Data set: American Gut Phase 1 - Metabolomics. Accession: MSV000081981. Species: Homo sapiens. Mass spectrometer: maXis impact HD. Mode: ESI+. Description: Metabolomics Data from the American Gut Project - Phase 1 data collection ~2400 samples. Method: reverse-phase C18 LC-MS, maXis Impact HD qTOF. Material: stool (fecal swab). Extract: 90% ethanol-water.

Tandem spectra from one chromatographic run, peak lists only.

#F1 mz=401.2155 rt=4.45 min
399.346 (100); 401.214 (29); 398.342 (24); 231.085 (4)

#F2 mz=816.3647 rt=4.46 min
385.090 (100); 816.368 (90); 429.119 (50); 193.052 (34); 473.150 (18); 89.058 (15); 341.063 (14); 386.095 (14); 799.346 (11); 155.100 (10)

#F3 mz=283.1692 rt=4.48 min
107.049 (100); 283.165 (57); 189.130 (14); 147.081 (11); 133.066 (8); 108.052 (4); 149.062 (3); 191.100 (3); 245.122 (3); 175.109 (3)

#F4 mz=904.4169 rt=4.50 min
385.091 (100); 904.410 (34); 429.113 (33); 386.091 (22); 473.144 (16); 193.041 (14); 149.024 (14); 463.289 (13); 887.401 (11); 324.188 (10)

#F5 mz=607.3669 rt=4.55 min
607.366 (100); 437.240 (10); 133.088 (6); 438.231 (5); 307.707 (5); 177.112 (4); 599.286 (4); 465.227 (4); 569.353 (4); 604.415 (4)

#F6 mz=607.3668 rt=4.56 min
607.367 (100); 437.237 (20); 605.341 (10); 287.146 (9); 133.085 (7); 604.410 (5); 235.146 (5); 423.275 (5); 349.224 (4); 567.269 (4)

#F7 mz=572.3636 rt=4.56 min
197.155 (100); 133.084 (32); 537.317 (21); 385.195 (19); 569.287 (19); 570.354 (18); 135.129 (15); 111.075 (15); 198.154 (13); 569.336 (13)

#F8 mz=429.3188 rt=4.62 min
429.321 (100); 336.255 (34); 91.054 (9); 300.193 (8); 337.259 (6); 159.082 (5); 357.238 (3); 116.107 (3); 135.080 (3); 297.317 (2)

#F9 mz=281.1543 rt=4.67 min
133.064 (100); 281.158 (78); 147.082 (33); 107.051 (21); 173.095 (19); 187.111 (14); 178.068 (13); 159.078 (12); 187.071 (10); 161.100 (8)

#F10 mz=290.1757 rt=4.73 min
290.177 (100); 288.254 (78); 177.055 (34); 145.028 (19); 242.250 (19); 140.108 (17); 117.032 (6); 122.097 (5); 243.250 (4); 270.247 (3)

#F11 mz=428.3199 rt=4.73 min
428.316 (100); 336.254 (11); 337.257 (4); 91.054 (3); 116.105 (2); 300.195 (1); 410.449 (1); 338.259 (1); 250.177 (1); 354.241 (1)

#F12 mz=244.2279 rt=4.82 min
244.225 (100); 198.222 (14); 135.116 (10); 233.134 (10); 129.067 (8); 173.095 (8); 226.222 (7); 210.218 (6); 169.149 (5); 221.068 (4)

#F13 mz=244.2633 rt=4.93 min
244.266 (100); 123.082 (9); 123.117 (9); 84.090 (8); 205.111 (8); 237.126 (7); 231.055 (7); 242.249 (7); 231.085 (6); 76.076 (6)

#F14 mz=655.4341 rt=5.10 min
371.258 (100); 389.269 (55); 325.253 (44); 372.262 (26); 353.248 (18); 655.433 (16); 390.272 (14); 98.984 (11); 326.256 (11); 147.116 (9)

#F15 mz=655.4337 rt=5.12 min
371.258 (100); 325.253 (51); 389.270 (51); 372.263 (23); 353.248 (19); 655.434 (14); 98.984 (13); 326.256 (12); 390.272 (12); 147.118 (9)

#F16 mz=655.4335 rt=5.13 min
371.258 (100); 389.268 (49); 325.253 (41); 372.263 (26); 655.433 (23); 353.250 (21); 326.254 (13); 98.984 (13); 147.117 (12); 390.271 (11)

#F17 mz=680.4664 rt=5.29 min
680.463 (100); 601.382 (6); 437.243 (4); 203.178 (4); 360.225 (4); 150.115 (3); 335.096 (3); 331.231 (3); 89.059 (3); 361.153 (3)

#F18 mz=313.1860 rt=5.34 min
313.186 (100); 105.069 (24); 295.171 (19); 131.079 (18); 91.053 (16); 259.213 (16); 141.008 (15); 197.119 (15); 195.137 (14); 274.123 (14)

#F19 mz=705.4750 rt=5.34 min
357.280 (100); 358.283 (20); 355.263 (13); 375.287 (10); 339.268 (9); 261.188 (6); 373.275 (6); 376.292 (6); 247.167 (5); 337.254 (4)

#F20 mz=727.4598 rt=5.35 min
415.283 (100); 413.266 (71); 416.280 (34); 433.290 (29); 725.332 (26); 414.270 (23); 721.308 (18); 358.286 (14); 724.317 (13); 665.313 (9)

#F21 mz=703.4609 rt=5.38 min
355.264 (100); 373.274 (87); 337.254 (31); 357.280 (29); 356.267 (23); 374.276 (20); 338.257 (12); 339.264 (7); 375.279 (6); 213.164 (6)

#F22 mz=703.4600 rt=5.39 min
373.274 (100); 355.265 (91); 337.254 (29); 374.278 (26); 356.271 (18); 357.279 (17); 319.238 (8); 285.220 (5); 247.167 (5); 199.150 (5)

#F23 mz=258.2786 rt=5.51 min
258.281 (100); 136.933 (18); 97.103 (18); 133.105 (13); 215.261 (12); 240.177 (10); 161.098 (8); 189.060 (7); 107.082 (6); 159.087 (5)

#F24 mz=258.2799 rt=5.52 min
258.279 (100); 174.187 (9); 81.064 (9); 141.092 (7); 180.125 (6); 217.101 (6); 133.065 (6); 125.134 (6); 221.155 (6); 136.123 (5)

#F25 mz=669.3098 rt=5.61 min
669.315 (100); 667.326 (57); 607.306 (22); 227.178 (17); 547.291 (13); 610.287 (13); 549.266 (12); 609.291 (10); 171.121 (8); 429.234 (8)

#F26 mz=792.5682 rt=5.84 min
790.587 (100); 792.571 (97); 117.090 (26); 693.479 (25); 133.086 (18); 773.564 (16); 694.471 (14); 175.135 (14); 790.429 (11); 177.111 (10)

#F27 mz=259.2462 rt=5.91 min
230.248 (100); 240.233 (39); 259.246 (25); 231.248 (12); 212.239 (11); 241.236 (6); 86.061 (3); 232.256 (3)

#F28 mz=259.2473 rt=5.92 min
230.249 (100); 240.233 (40); 259.246 (25); 231.252 (13); 212.239 (13); 241.239 (6); 213.241 (3); 232.254 (3); 85.101 (3)

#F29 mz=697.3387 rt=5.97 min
697.345 (100); 695.361 (86); 637.322 (28); 635.336 (19); 577.295 (15); 575.319 (12); 638.332 (12); 636.339 (10); 517.281 (9); 576.322 (9)

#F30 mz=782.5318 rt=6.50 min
782.532 (100); 778.575 (6); 133.085 (3); 779.590 (3); 780.553 (2); 780.576 (2); 325.272 (2); 89.061 (2)

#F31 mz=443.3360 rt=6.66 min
443.335 (100); 165.090 (18); 441.381 (6); 441.335 (2); 299.194 (1); 291.224 (1); 137.047 (1); 123.123 (1); 227.880 (1); 243.211 (1)

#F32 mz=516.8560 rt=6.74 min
89.059 (100); 133.085 (78); 177.113 (42); 508.344 (42); 508.848 (34); 516.857 (29); 406.247 (26); 506.367 (25); 505.861 (23); 221.140 (20)

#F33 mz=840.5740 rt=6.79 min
840.577 (100); 836.618 (8); 837.617 (6); 779.426 (5); 837.462 (5); 719.399 (4); 838.466 (3); 599.360 (3); 89.059 (2); 255.230 (2)

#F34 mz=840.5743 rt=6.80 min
840.574 (100); 836.619 (8); 837.452 (4); 779.422 (4); 837.627 (4); 838.465 (3); 89.060 (2); 599.354 (2); 177.111 (2); 255.234 (2)

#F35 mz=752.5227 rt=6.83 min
752.521 (100); 255.231 (3); 693.380 (3); 748.573 (2); 749.473 (2); 749.579 (2); 633.358 (2); 750.488 (2); 750.528 (1); 573.343 (1)

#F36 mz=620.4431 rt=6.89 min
620.443 (100); 540.003 (5); 617.384 (5); 255.231 (4); 477.988 (4); 558.018 (3); 413.978 (3); 475.992 (3); 455.984 (3); 245.938 (3)

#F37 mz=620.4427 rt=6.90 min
620.443 (100); 540.003 (10); 477.991 (4); 558.016 (4); 393.973 (4); 455.986 (3); 255.232 (3); 475.992 (3); 331.954 (3); 269.937 (3)

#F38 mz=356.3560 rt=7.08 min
338.343 (100); 354.315 (34); 331.300 (32); 339.338 (20); 83.087 (20); 321.275 (17); 117.075 (16); 177.124 (16); 265.248 (16); 304.312 (16)

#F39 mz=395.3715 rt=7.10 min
395.370 (100); 133.104 (21); 95.086 (20); 378.323 (18); 81.069 (17); 159.116 (17); 147.119 (16); 279.275 (16); 255.218 (15); 195.121 (15)

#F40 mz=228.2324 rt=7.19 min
228.234 (100); 139.114 (10); 155.070 (7); 84.078 (7); 105.069 (5); 186.109 (5)

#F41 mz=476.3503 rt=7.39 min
89.058 (100); 283.263 (45); 133.087 (37); 177.113 (32); 362.220 (28); 199.125 (27); 221.143 (19); 166.093 (15); 113.134 (14); 265.171 (13)

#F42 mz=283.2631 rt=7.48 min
283.264 (100); 139.002 (3); 86.097 (2); 123.119 (2); 186.182 (2); 81.071 (2); 173.130 (2); 95.085 (2)

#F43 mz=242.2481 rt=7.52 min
242.250 (100); 163.150 (7); 168.941 (6); 219.879 (6); 225.891 (6); 180.186 (4); 217.076 (4)

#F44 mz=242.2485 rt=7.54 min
242.249 (100); 97.099 (7); 81.073 (6); 85.098 (6); 223.128 (5); 224.239 (5); 107.086 (5); 111.118 (4)

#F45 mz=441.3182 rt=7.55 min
441.320 (100); 423.366 (7); 383.313 (4); 318.693 (4); 439.368 (3); 190.090 (3); 439.742 (3); 269.189 (3); 149.099 (3); 165.094 (3)

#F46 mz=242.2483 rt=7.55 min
242.250 (100); 85.101 (20); 197.179 (11); 225.174 (11); 226.206 (8); 95.082 (7); 131.087 (6)

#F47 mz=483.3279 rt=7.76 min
483.328 (100); 481.352 (47); 163.151 (5); 265.169 (5); 240.196 (4); 480.384 (4); 480.548 (4); 119.089 (4); 463.442 (4); 150.136 (4)

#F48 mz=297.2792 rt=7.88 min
256.264 (100); 297.276 (40); 257.266 (20); 83.088 (13); 102.088 (9); 81.068 (8); 261.222 (8); 144.140 (8); 238.252 (7); 263.984 (6)

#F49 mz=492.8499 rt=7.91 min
311.297 (100); 297.279 (22); 89.059 (18); 133.085 (18); 312.298 (17); 177.116 (8); 267.264 (6); 477.377 (6); 490.352 (5); 272.698 (5)

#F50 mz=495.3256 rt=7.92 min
495.324 (100); 311.296 (77); 312.297 (16); 133.088 (16); 89.059 (14); 267.267 (6); 177.114 (6); 85.100 (4); 155.101 (3); 268.271 (2)

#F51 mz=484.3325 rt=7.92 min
311.295 (100); 312.299 (19); 133.089 (8); 267.265 (8); 221.146 (6); 95.081 (6); 254.150 (5); 97.101 (5); 481.433 (5); 464.398 (5)

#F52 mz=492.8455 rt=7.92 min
311.294 (100); 312.302 (16); 177.110 (13); 133.086 (12); 297.281 (11); 89.058 (8); 254.149 (7); 301.215 (7); 155.102 (7); 221.143 (6)

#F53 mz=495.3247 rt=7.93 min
495.324 (100); 311.294 (51); 312.301 (12); 89.061 (11); 133.087 (6); 177.112 (6); 267.269 (4); 155.097 (4); 283.174 (2); 377.211 (2)

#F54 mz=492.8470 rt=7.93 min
311.296 (100); 312.300 (16); 297.280 (11); 272.198 (10); 89.060 (8); 177.122 (6); 267.271 (6); 491.331 (6); 333.187 (5); 313.303 (5)

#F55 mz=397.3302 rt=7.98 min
397.334 (100); 139.084 (11); 99.094 (8); 395.368 (7); 149.128 (7); 210.847 (7); 325.294 (7); 121.091 (6); 187.122 (6); 203.888 (6)

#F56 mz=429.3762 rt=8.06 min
311.294 (100); 165.091 (91); 166.093 (19); 131.068 (11); 427.365 (11); 312.303 (10); 137.099 (9); 81.069 (8); 167.071 (8); 179.109 (6)

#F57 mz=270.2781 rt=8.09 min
83.090 (100); 84.084 (46); 214.212 (46); 171.061 (33)

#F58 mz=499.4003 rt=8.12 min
499.396 (100); 497.343 (40); 311.298 (9); 153.110 (4); 98.985 (4); 201.165 (4); 496.463 (4); 375.325 (3); 427.255 (3); 495.386 (3)

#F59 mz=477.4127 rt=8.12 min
311.296 (100); 312.297 (44); 477.417 (21); 285.277 (20); 211.205 (16); 83.084 (16); 461.385 (13); 475.381 (11); 95.086 (10); 251.053 (10)

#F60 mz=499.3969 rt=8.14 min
499.400 (100); 497.342 (56); 311.294 (26); 98.985 (11); 177.111 (8); 267.264 (6); 97.098 (5); 241.851 (5); 357.276 (5); 419.272 (5)

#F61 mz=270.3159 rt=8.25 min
270.317 (100); 217.195 (8); 111.119 (8); 97.061 (5); 83.090 (5); 245.986 (5); 85.101 (4); 171.115 (4); 252.267 (4); 185.156 (3)

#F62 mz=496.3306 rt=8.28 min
494.571 (100); 98.984 (47); 494.362 (20); 133.087 (13); 242.275 (8); 493.339 (8); 89.065 (8); 179.186 (8); 227.150 (7); 83.083 (7)

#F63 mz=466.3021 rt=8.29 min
466.303 (100); 464.278 (37); 135.117 (36); 341.285 (25); 149.127 (18); 173.140 (17); 126.021 (16); 299.266 (15); 99.120 (12); 253.264 (11)

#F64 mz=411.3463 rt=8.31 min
411.343 (100); 216.995 (11); 320.265 (10); 161.127 (9); 217.199 (9); 308.335 (9); 149.135 (8); 210.032 (8); 245.135 (8); 199.146 (7)

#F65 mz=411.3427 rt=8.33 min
411.345 (100); 109.103 (17); 409.244 (15); 271.148 (12); 187.144 (12); 301.305 (12); 409.327 (11); 177.134 (9); 172.984 (9); 154.203 (8)

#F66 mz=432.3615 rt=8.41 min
191.105 (100); 432.361 (35); 164.084 (18); 189.091 (16); 152.083 (14); 192.112 (13); 151.076 (13); 109.104 (11); 414.362 (9); 415.360 (8)

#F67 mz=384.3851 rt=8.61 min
384.387 (100); 338.341 (15); 137.137 (11); 339.344 (10); 109.102 (9); 382.327 (8); 107.088 (8); 97.100 (7); 359.335 (7); 177.159 (7)

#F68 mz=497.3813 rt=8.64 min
497.380 (100); 494.571 (51); 495.571 (33); 98.983 (16); 87.044 (10); 215.149 (4); 194.161 (4); 435.385 (4); 481.338 (4); 199.180 (4)

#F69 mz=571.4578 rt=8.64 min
571.456 (100); 569.405 (68); 557.455 (12); 281.253 (7); 279.230 (6); 555.448 (6); 299.257 (6); 85.063 (5); 109.103 (5); 403.372 (4)

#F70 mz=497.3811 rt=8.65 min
497.383 (100); 494.566 (65); 495.576 (22); 98.982 (8); 482.456 (6); 113.066 (5); 99.119 (4); 77.062 (4); 187.148 (4); 495.192 (4)

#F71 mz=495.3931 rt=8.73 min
98.984 (100); 435.358 (18); 267.174 (16); 116.994 (14); 436.363 (5); 457.346 (3); 437.361 (2)

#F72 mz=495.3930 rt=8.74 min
98.984 (100); 435.360 (23); 267.175 (16); 116.995 (5); 436.361 (2)

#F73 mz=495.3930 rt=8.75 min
98.984 (100); 435.359 (21); 267.172 (19); 116.996 (6); 436.368 (6); 457.344 (5); 268.178 (5)

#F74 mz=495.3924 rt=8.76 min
98.984 (100); 435.361 (23); 267.172 (19); 116.995 (8); 436.364 (5); 268.175 (4); 457.341 (3); 437.361 (2)

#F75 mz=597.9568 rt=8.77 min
115.111 (100); 173.152 (77); 117.090 (62); 231.197 (61); 87.043 (60); 81.033 (55); 339.327 (52); 311.302 (48); 214.153 (43); 263.237 (43)

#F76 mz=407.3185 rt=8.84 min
98.984 (100); 116.996 (10); 357.364 (5); 405.378 (4); 195.120 (4); 177.116 (4); 81.067 (4); 125.135 (4); 195.175 (4); 368.999 (3)

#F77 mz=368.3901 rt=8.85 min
368.392 (100); 200.200 (12); 366.372 (9); 117.085 (8); 285.027 (5); 251.257 (4); 299.061 (4); 119.089 (4); 291.214 (4); 311.308 (4)

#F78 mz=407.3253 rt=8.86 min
98.984 (100); 405.175 (11); 405.375 (10); 239.122 (7); 116.995 (6); 135.117 (6); 97.104 (6); 405.294 (6); 121.066 (5); 392.339 (5)

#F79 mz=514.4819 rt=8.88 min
98.983 (100); 496.471 (74); 514.487 (64); 497.478 (42); 242.252 (30); 142.027 (27); 224.237 (18); 272.259 (16); 512.405 (15); 267.173 (14)

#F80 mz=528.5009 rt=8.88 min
528.503 (100); 510.482 (37); 265.112 (24); 165.086 (22); 117.095 (17); 492.474 (15); 428.368 (14); 511.487 (14); 525.289 (14); 289.290 (13)

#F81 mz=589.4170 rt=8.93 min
589.423 (100); 587.545 (50); 586.052 (29); 98.985 (29); 310.313 (26); 173.081 (23); 586.466 (20); 253.046 (19); 587.425 (18); 587.485 (18)

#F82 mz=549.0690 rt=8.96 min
117.090 (100); 175.133 (52); 233.173 (37); 353.339 (18); 99.077 (18); 546.372 (17); 529.501 (16); 367.362 (15); 480.328 (14); 546.785 (13)

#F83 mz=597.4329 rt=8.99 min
597.435 (100); 87.045 (10); 275.110 (9); 311.323 (6); 165.108 (6); 165.085 (5); 595.586 (5); 279.232 (5); 207.213 (4); 594.434 (4)

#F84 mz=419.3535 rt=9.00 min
153.054 (100); 98.983 (44); 116.995 (18); 141.054 (12); 126.063 (12); 164.114 (8); 121.103 (8); 151.069 (7); 81.067 (6); 307.258 (6)

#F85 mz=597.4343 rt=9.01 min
597.433 (100); 275.107 (7); 155.107 (7); 165.109 (7); 371.227 (6); 250.122 (6); 117.092 (5); 594.444 (5); 153.129 (5); 217.089 (5)

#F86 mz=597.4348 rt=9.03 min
597.434 (100); 117.093 (12); 311.322 (11); 227.210 (10); 87.050 (9); 279.239 (9); 595.422 (8); 286.221 (8); 113.133 (7); 199.125 (6)

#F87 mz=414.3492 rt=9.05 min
414.346 (100); 151.075 (57); 412.320 (50); 191.106 (26); 412.369 (25); 111.117 (14); 320.257 (14); 150.068 (12); 331.270 (12); 105.075 (11)

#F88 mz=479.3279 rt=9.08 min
98.984 (100); 267.172 (10); 435.360 (10); 436.362 (6); 479.327 (5); 116.995 (3); 100.989 (3); 268.177 (2)

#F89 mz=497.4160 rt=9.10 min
98.984 (100); 435.360 (17); 267.172 (16); 497.417 (11); 494.565 (11); 116.994 (7); 457.337 (6); 436.363 (4); 495.572 (4); 453.341 (2)

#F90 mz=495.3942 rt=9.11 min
98.984 (100); 435.361 (22); 267.171 (15); 457.342 (7); 436.368 (5); 116.995 (4); 268.178 (3)

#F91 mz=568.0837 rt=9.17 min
310.311 (100); 282.280 (97); 565.566 (82); 566.567 (44); 299.304 (29); 117.091 (24); 281.297 (23); 311.317 (22); 175.134 (19); 327.338 (18)

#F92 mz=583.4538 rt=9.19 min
583.455 (100); 81.031 (2); 215.145 (2); 117.089 (1); 247.838 (1); 429.281 (1); 581.416 (1); 545.490 (1); 186.123 (1); 95.088 (1)

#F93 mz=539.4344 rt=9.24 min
539.428 (100); 282.278 (16); 537.543 (10); 281.296 (9); 537.342 (5); 250.250 (5); 87.042 (5); 355.077 (4); 253.291 (4); 371.105 (4)

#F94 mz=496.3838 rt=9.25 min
98.984 (100); 267.173 (18); 435.357 (18); 494.565 (14); 436.366 (6); 116.994 (5); 453.332 (4); 187.038 (3); 454.340 (3); 457.344 (3)

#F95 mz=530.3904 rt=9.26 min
430.381 (100); 165.092 (44); 431.385 (28); 164.083 (15); 265.105 (11); 432.384 (6); 205.124 (4); 101.070 (4); 166.094 (3); 266.105 (3)

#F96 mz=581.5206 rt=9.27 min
561.487 (100); 368.360 (53); 579.255 (46); 281.249 (44); 579.494 (42); 175.134 (39); 97.102 (35); 233.176 (35); 279.231 (35); 562.497 (35)

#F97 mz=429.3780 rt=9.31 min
429.373 (100); 165.092 (74); 427.302 (14); 177.091 (13); 205.126 (12); 167.071 (11); 163.112 (8); 191.107 (8); 166.096 (7); 149.097 (6)

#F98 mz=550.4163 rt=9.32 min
550.418 (100); 458.348 (28); 114.089 (24); 173.135 (23); 198.136 (22); 118.084 (21); 157.103 (20); 98.985 (20); 223.150 (19); 159.122 (17)

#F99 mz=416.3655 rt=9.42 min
416.365 (100); 151.076 (52); 191.107 (13); 150.069 (9); 152.081 (6); 177.091 (3); 123.081 (2); 205.123 (2); 414.377 (2); 138.067 (2)

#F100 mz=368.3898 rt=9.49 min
368.393 (100); 88.074 (6); 173.108 (4); 366.746 (3); 172.098 (3); 324.355 (3); 256.290 (2); 366.256 (2); 193.083 (2); 366.342 (2)

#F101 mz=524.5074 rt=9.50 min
264.269 (100); 522.599 (53); 506.488 (37); 265.277 (33); 507.496 (21); 522.433 (18); 282.284 (18); 87.055 (13); 361.044 (8); 488.487 (8)

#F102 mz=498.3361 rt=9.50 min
98.984 (100); 435.365 (21); 267.173 (20); 495.568 (18); 457.342 (12); 116.995 (7); 496.575 (7); 436.358 (7); 458.343 (6); 187.040 (5)

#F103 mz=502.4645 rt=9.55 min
502.462 (100); 457.275 (25); 87.044 (21); 458.364 (15); 135.108 (14); 285.178 (11); 237.225 (10); 500.497 (10); 117.089 (9); 264.263 (9)

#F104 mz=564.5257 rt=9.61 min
561.326 (100); 282.281 (46); 562.328 (29); 547.487 (22); 310.303 (18); 132.101 (15); 561.398 (15); 515.319 (14); 281.300 (13); 548.493 (13)

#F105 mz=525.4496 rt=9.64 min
525.449 (100); 522.603 (13); 508.512 (12); 523.439 (7); 523.606 (7); 509.509 (6); 266.284 (6); 256.265 (5); 284.299 (5); 242.246 (4)

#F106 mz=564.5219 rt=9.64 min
547.492 (100); 561.333 (52); 562.327 (45); 282.280 (43); 310.306 (41); 548.507 (21); 98.983 (16); 550.537 (16); 133.082 (16); 561.504 (16)

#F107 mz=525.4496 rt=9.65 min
525.451 (100); 508.509 (14); 522.594 (11); 509.515 (9); 284.296 (5); 266.286 (3); 523.587 (3); 285.295 (3); 242.251 (3); 270.277 (2)

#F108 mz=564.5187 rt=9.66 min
561.328 (100); 310.309 (72); 547.492 (71); 282.283 (59); 562.335 (42); 561.382 (28); 550.522 (26); 133.088 (24); 548.492 (21); 564.521 (21)

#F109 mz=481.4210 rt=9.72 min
481.424 (100); 479.325 (74); 311.134 (10); 227.196 (7); 312.151 (7); 479.269 (6); 117.089 (6); 274.247 (5); 229.194 (4); 87.044 (4)

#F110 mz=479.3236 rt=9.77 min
98.984 (100); 479.324 (87); 124.937 (12); 435.354 (11); 465.383 (10); 267.159 (9); 217.153 (8); 263.235 (8); 311.132 (7); 219.063 (7)

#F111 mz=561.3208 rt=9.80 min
559.382 (100); 561.323 (90); 457.284 (11); 559.517 (10); 558.475 (9); 557.921 (8); 117.068 (8); 123.099 (8); 282.282 (8); 515.351 (8)

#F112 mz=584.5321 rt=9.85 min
524.501 (100); 566.543 (58); 252.276 (48); 525.505 (38); 298.312 (36); 567.519 (27); 280.295 (25); 270.279 (25); 506.499 (21); 548.542 (19)

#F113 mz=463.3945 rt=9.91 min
98.984 (100); 116.993 (19); 460.385 (11); 461.372 (10); 124.120 (10); 99.119 (9); 303.293 (9); 203.178 (9); 285.165 (8); 175.147 (8)

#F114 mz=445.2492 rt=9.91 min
443.337 (100); 443.412 (35); 249.180 (28); 399.258 (28); 442.355 (27); 219.143 (26); 400.245 (26); 187.031 (25); 443.280 (25); 165.089 (24)

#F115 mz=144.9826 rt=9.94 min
121.967 (100); 144.983 (19); 131.957 (13); 87.634 (5)

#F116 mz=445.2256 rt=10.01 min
443.294 (100); 443.339 (26); 399.229 (21); 341.191 (19); 291.197 (18); 93.068 (16); 420.989 (15); 137.133 (14); 165.091 (14); 165.052 (11)

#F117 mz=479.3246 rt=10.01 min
479.327 (100); 98.984 (20); 311.132 (12); 124.937 (10); 459.289 (10); 460.274 (10); 311.301 (10); 477.417 (8); 435.358 (8); 476.452 (7)

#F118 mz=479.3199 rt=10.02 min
479.320 (100); 98.985 (27); 311.141 (26); 124.936 (10); 89.060 (9); 267.179 (9); 137.918 (8); 117.001 (8); 81.067 (7); 271.160 (7)
